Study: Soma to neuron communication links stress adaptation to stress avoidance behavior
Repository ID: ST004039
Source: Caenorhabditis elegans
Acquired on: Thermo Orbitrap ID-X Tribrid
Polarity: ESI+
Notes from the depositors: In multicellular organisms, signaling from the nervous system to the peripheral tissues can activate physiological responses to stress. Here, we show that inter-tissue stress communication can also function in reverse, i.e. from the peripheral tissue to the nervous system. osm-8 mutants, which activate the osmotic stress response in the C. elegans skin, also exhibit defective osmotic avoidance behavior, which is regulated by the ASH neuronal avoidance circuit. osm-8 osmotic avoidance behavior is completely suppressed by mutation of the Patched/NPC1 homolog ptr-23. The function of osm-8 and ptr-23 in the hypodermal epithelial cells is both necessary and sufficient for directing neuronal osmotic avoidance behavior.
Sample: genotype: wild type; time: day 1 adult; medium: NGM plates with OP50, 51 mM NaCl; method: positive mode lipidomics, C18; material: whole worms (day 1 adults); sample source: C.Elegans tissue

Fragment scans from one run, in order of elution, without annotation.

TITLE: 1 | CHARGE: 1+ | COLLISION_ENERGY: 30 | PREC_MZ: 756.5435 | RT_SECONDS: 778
{95.0856, 19.3}; {146.9821, 46.0};
{184.0725, 97.5}; {254.2540, 13.9};
{327.2888, 26.7}; {328.2930, 53.2};
{544.3973, 12.5}; {550.0355, 13.0};
{565.3248, 14.4}; {573.4883, 26.6};
{614.5215, 37.3}; {615.5277, 100.0};
{655.5452, 15.6}; {668.2882, 14.8}
//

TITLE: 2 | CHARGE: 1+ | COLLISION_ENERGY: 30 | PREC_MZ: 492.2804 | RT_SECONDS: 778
{53.9410, 49.0}; {89.1108, 50.4};
{102.1274, 100.0}; {183.8485, 45.5};
{377.2317, 54.3}
//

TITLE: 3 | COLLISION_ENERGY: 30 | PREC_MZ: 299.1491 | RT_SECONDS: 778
{53.7423, 83.3}; {167.3722, 83.5};
{293.0855, 100.0}
//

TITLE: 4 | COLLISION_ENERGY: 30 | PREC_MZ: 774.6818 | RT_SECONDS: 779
{86.0961, 3.2}; {97.1008, 3.3};
{184.0522, 4.0}; {184.0731, 100.0};
{185.0767, 24.9}; {186.0779, 11.8}
//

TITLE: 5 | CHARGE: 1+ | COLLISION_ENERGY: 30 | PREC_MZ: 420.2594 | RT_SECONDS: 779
{55.6703, 88.6}; {62.5767, 94.2};
{216.6728, 100.0}; {252.6249, 83.1};
{295.3768, 84.4}
//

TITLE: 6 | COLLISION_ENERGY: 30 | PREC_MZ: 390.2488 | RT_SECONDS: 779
{51.9240, 10.7}; {88.1120, 19.8};
{108.1244, 12.3}; {149.0234, 100.0};
{167.0340, 12.5}
//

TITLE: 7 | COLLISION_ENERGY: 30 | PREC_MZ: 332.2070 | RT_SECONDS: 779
{53.7139, 79.3}; {78.2339, 76.6};
{88.1122, 100.0}; {99.5401, 68.4};
{111.5904, 66.7}; {111.9283, 75.4}
//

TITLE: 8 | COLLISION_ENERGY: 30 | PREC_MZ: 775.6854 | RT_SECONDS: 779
{164.0087, 12.2}; {182.1812, 10.3};
{184.0732, 100.0}; {185.0770, 22.1};
{186.0799, 12.9}; {635.5032, 19.2};
{700.9785, 12.2}
//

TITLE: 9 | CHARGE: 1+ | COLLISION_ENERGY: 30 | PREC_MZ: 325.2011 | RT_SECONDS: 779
{62.9599, 92.7}; {86.9090, 98.2};
{107.9331, 85.9}; {138.0714, 100.0};
{152.2007, 96.9}
//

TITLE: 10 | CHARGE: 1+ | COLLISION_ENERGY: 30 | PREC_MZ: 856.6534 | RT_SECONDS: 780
{184.0732, 100.0}; {798.5992, 7.9}
//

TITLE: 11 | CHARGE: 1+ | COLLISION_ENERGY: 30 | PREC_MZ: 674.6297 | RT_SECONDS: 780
{123.4416, 90.2}; {142.4715, 97.9};
{147.1380, 93.7}; {178.5012, 100.0};
{207.0164, 95.0}; {367.7832, 93.2}
//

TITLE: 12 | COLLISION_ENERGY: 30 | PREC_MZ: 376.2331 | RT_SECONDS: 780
{70.3797, 100.0}; {88.1118, 87.6};
{97.1226, 87.5}; {116.3990, 81.9};
{251.2530, 75.3}
//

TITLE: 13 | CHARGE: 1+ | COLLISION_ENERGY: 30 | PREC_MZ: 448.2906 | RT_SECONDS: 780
{65.5940, 45.1}; {88.1122, 100.0};
{179.2557, 47.7}; {345.6981, 47.0}
//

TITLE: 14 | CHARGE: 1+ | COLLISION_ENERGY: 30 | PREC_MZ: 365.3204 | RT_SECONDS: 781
{51.3480, 50.7}; {129.6386, 52.6};
{172.9750, 61.7}; {300.2130, 58.7};
{365.3210, 100.0}
//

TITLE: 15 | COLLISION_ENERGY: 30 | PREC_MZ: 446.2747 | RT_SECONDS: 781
{64.9722, 68.4}; {88.1119, 100.0};
{97.9407, 88.6}; {368.0351, 83.7}
//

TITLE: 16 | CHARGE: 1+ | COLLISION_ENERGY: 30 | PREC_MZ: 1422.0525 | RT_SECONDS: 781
{193.8177, 51.1}; {217.7991, 58.9};
{269.9172, 52.1}; {589.5194, 100.0}
//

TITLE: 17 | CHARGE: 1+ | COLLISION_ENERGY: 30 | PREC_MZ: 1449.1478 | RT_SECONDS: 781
{184.0737, 100.0}; {337.7661, 39.5};
{437.1521, 53.2}; {494.5718, 42.6};
{674.1260, 51.5}
//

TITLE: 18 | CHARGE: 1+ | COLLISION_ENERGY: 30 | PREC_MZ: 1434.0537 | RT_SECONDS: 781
{241.8398, 14.9}; {335.8002, 14.9};
{563.4982, 68.0}; {589.5177, 100.0};
{590.5145, 17.0}; {963.7623, 14.6}
//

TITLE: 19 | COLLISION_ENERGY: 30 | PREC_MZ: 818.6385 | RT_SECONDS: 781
{184.0523, 4.4}; {184.0731, 100.0};
{518.3560, 3.2}; {760.5878, 9.0}
//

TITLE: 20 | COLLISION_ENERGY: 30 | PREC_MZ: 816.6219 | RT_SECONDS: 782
{108.3688, 37.6}; {166.9514, 42.7};
{589.5186, 100.0}
//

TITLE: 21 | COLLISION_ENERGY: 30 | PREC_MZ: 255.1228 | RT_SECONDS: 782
{51.9178, 55.1}; {58.8900, 64.6};
{59.9610, 58.6}; {64.9696, 59.8};
{72.9908, 60.2}; {92.8773, 59.5};
{120.9239, 59.5}; {121.1004, 100.0};
{122.1174, 57.3}; {123.0811, 81.3};
{125.9526, 63.0}; {186.8671, 57.4};
{229.8613, 57.5}; {239.7650, 65.4}
//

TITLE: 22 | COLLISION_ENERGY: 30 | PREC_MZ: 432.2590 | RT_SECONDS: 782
{59.9650, 78.3}; {88.1124, 100.0};
{118.5229, 66.8}; {161.6616, 84.2};
{211.2015, 79.2}
//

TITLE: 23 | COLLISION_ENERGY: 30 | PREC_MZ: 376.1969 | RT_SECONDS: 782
{71.0244, 86.3}; {91.8204, 100.0};
{94.9422, 81.1}
//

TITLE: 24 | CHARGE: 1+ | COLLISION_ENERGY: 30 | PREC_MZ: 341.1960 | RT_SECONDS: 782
{62.2265, 94.9}; {67.6187, 88.2};
{72.0486, 84.4}; {91.3809, 100.0};
{98.5630, 88.9}; {132.4836, 89.3};
{305.8056, 91.6}
//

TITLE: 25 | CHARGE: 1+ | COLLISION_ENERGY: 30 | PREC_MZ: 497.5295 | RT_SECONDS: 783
{54.1729, 71.7}; {60.7129, 75.4};
{126.6134, 81.2}; {147.4039, 70.2};
{242.8545, 74.4}; {332.9954, 78.3};
{487.8797, 100.0}
//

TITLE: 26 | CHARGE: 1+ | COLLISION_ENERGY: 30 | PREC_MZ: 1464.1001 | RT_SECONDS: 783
{184.0732, 100.0}; {760.5812, 10.2}
//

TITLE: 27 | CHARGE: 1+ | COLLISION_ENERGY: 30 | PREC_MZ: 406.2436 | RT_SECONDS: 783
{57.0185, 85.4}; {67.3450, 84.1};
{129.6296, 92.4}; {148.5858, 90.6};
{187.4553, 100.0}
//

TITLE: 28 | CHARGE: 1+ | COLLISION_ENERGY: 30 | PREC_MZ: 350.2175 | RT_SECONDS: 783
{55.0904, 98.7}; {58.0807, 91.0};
{80.0071, 96.5}; {84.8005, 94.2};
{99.2474, 100.0}; {123.7154, 94.1};
{287.5760, 93.8}
//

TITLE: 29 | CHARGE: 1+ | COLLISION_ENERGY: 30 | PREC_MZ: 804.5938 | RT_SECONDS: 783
{86.0961, 26.2}; {88.9448, 14.4};
{184.0735, 100.0}; {560.9496, 15.2};
{587.3980, 14.0}
//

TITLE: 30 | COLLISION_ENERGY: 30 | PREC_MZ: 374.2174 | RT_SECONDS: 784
{52.3424, 92.9}; {63.2086, 93.4};
{165.5909, 83.5}; {180.3003, 86.9};
{190.1423, 90.3}; {214.7576, 100.0};
{327.8473, 90.7}
//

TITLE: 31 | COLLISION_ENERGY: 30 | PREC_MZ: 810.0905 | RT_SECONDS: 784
{86.0962, 7.6}; {146.9815, 14.8};
{184.0731, 100.0}; {604.5363, 3.3};
{626.5197, 7.6}; {750.5098, 3.6}
//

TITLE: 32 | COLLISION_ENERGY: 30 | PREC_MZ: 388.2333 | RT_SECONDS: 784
{88.1120, 100.0}; {217.8122, 58.0};
{296.2889, 68.8}; {303.0756, 59.9}
//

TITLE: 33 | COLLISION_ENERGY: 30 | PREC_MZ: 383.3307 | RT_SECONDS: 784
{58.5920, 22.9}; {62.4185, 19.1};
{95.0851, 22.9}; {109.5873, 22.5};
{110.4866, 23.6}; {199.4173, 21.8};
{383.3327, 100.0}
//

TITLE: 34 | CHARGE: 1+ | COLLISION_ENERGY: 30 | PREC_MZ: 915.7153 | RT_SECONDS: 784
{168.8591, 4.4}; {184.0731, 100.0};
{300.0158, 5.0}; {301.0141, 6.3};
{502.3293, 8.3}; {518.3618, 5.3};
{798.6111, 8.4}; {866.2583, 3.9}
//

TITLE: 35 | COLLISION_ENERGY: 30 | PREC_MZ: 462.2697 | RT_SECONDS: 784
{181.2626, 95.6}; {247.7990, 93.3};
{386.9998, 100.0}
//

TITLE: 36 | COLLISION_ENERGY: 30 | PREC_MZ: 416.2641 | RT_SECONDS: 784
{99.3305, 88.6}; {188.9031, 87.5};
{372.3704, 100.0}
//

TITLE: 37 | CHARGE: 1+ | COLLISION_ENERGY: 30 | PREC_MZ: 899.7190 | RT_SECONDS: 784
{173.1898, 50.5}; {184.0735, 100.0};
{204.9549, 44.5}; {257.8683, 47.4};
{288.0481, 50.1}; {469.9635, 51.0};
{620.5719, 44.8}; {873.6046, 55.1}
//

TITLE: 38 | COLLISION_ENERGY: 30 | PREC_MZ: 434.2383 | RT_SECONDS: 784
{63.4486, 91.8}; {65.3886, 86.8};
{68.0232, 87.1}; {146.9781, 100.0}
//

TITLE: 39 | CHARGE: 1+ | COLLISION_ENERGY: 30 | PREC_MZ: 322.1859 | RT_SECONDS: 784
{72.9873, 94.9}; {94.0293, 97.9};
{139.1767, 97.1}; {142.1088, 100.0}
//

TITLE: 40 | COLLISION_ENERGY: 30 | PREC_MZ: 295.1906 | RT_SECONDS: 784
{80.9301, 100.0}; {87.0234, 80.7};
{123.0806, 92.3}
//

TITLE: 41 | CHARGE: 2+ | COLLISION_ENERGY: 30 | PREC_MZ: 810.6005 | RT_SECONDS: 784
{184.0732, 100.0}; {627.5247, 3.7};
{810.5941, 8.4}
//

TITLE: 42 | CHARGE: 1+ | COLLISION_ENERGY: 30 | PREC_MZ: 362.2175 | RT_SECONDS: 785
{88.7503, 100.0}; {136.9598, 99.4};
{306.9046, 92.6}
//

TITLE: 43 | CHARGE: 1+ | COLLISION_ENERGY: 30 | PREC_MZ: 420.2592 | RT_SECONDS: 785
{71.8971, 86.9}; {103.7905, 93.5};
{127.2581, 95.6}; {130.5952, 93.5};
{229.7070, 96.7}; {315.0463, 100.0}
//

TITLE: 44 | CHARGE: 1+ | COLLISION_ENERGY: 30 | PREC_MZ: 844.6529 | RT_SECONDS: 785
{146.9822, 3.6}; {184.0731, 100.0};
{661.5139, 7.6}; {786.5974, 5.3}
//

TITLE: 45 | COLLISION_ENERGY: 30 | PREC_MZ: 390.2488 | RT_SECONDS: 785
{61.8691, 15.6}; {71.5871, 15.1};
{96.8284, 18.1}; {149.0234, 100.0};
{291.8734, 14.8}
//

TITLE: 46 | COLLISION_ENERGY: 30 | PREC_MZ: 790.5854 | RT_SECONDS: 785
{86.0966, 5.7}; {125.0003, 4.5};
{146.9818, 3.4}; {184.0732, 100.0};
{185.0767, 34.5}; {186.0776, 25.4};
{187.0812, 4.5}
//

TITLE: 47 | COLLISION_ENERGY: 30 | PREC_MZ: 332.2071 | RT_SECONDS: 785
{57.1076, 94.8}; {110.6375, 100.0}
//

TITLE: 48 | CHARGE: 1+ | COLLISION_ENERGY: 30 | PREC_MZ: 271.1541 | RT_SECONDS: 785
{83.1962, 88.7}; {96.3616, 81.8};
{103.6584, 87.1}; {104.5220, 87.8};
{131.3712, 90.0}; {131.5759, 100.0};
{160.5954, 89.3}
//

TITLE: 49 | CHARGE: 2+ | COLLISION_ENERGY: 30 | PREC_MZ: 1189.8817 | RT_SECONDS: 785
{184.0728, 100.0}; {558.2300, 18.0};
{637.5284, 20.7}; {1033.2134, 20.1};
{2325.0142, 23.5}
//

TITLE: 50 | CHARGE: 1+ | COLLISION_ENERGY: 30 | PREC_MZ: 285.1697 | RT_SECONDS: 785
{60.4314, 72.7}; {169.5913, 100.0};
{278.5341, 83.0}
//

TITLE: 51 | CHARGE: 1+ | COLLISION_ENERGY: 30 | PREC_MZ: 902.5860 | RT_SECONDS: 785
{109.0874, 45.6}; {111.0675, 49.1};
{146.9816, 66.1}; {184.0737, 88.5};
{288.2024, 42.3}; {300.0146, 63.6};
{339.2613, 45.1}; {637.5172, 100.0};
{805.7318, 53.1}; {820.5831, 91.9};
{895.9488, 52.8}; {896.4387, 48.8}
//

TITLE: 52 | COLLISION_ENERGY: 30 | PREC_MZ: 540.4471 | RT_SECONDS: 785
{89.0596, 100.0}; {110.8773, 44.8};
{133.0857, 69.0}; {506.2432, 51.3}
//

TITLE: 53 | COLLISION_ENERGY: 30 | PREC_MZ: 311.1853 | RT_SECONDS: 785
{55.2962, 91.1}; {112.4959, 89.0};
{113.7860, 100.0}; {115.2587, 96.8};
{117.5179, 93.1}
//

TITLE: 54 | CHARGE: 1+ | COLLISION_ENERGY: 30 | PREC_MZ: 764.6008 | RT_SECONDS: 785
{105.9211, 3.4}; {184.0733, 100.0};
{185.0761, 35.6}; {186.0778, 33.4};
{187.0811, 8.5}; {563.3284, 3.5}
//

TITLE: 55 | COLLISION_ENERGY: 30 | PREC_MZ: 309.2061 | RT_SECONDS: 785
{78.5487, 95.6}; {256.8987, 100.0}
//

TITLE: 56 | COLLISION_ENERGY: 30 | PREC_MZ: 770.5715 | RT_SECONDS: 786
{184.0728, 100.0}; {382.8098, 15.0};
{456.4188, 14.3}; {535.8585, 16.6}
//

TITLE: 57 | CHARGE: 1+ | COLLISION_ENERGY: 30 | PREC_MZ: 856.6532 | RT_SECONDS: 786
{184.0733, 100.0}; {798.6005, 7.6}
//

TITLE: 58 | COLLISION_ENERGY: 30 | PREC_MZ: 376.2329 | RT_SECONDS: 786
{66.0295, 100.0}; {134.8606, 87.0};
{194.8815, 78.4}; {308.8126, 87.1}
//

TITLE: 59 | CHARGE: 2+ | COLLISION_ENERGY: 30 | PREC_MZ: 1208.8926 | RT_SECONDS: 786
{184.0733, 100.0}; {1989.5112, 64.0}
//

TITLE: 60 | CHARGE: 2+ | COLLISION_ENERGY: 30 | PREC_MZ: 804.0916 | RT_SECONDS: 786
{184.0732, 100.0}; {185.0771, 7.5};
{186.0771, 9.0}; {245.2897, 6.2};
{411.1447, 7.4}; {502.3183, 5.9};
{504.3519, 7.9}; {505.3512, 9.4};
{625.5067, 7.3}; {628.9895, 6.3};
{808.5718, 7.8}
//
